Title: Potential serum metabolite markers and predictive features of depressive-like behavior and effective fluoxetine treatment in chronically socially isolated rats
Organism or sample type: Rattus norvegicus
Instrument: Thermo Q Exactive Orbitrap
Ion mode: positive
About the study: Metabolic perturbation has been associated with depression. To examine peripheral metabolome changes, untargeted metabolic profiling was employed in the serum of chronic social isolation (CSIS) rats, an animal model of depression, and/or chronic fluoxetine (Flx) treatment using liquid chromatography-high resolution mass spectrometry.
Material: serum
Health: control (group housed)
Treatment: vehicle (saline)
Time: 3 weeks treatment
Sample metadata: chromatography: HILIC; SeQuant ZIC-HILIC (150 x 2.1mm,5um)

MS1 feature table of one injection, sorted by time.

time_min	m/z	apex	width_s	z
6.71	172.0963	9.1e4	20	-
6.71	368.4238	9.1e4	113	-
6.71	141.0276	9.0e4	26	-
6.71	141.0655	5.8e4	36	-
6.71	484.0652	5.0e4	16	-
6.76	116.0619	1.4e6	23	1
6.76	117.0696	1.2e6	36	1
6.76	342.3356	8.0e5	13	1
6.76	218.1131	7.5e5	13	-
6.76	216.1589	7.3e5	13	-
6.76	184.0634	7.3e5	16	-
6.76	286.2002	6.5e5	20	-
6.76	201.0867	5.4e5	13	-
6.76	158.1172	4.8e5	13	-
6.76	159.0761	4.6e5	13	-
6.76	370.3667	4.0e5	13	-
6.76	366.3355	4.0e5	13	-
6.76	105.0421	3.5e5	73	-
6.76	188.1276	3.2e5	16	-
6.76	139.0306	3.0e5	40	-
6.76	390.3354	2.1e5	20	-
6.76	170.1172	2.0e5	26	-
6.76	284.3302	2.0e5	89	-
6.76	88.1118	1.7e5	26	-
6.76	195.0473	1.6e5	33	-
6.76	368.3510	1.5e5	20	-
6.76	111.0438	1.4e5	26	-
6.76	271.0919	1.3e5	13	-
6.76	489.8150	1.1e5	23	-
6.76	130.0496	1.0e5	26	-
6.76	131.0726	7.7e4	16	-
6.76	159.0799	6.0e4	33	-
6.76	109.0758	5.3e4	36	-
6.82	330.2264	1.2e5	17	-
6.82	83.0406	8.0e4	30	-
6.82	83.0748	7.5e4	116	-
6.87	750.5412	1.5e6	13	1
6.87	302.3044	7.1e5	13	-
6.87	780.5879	5.9e5	20	1
6.87	778.5713	4.5e5	13	1
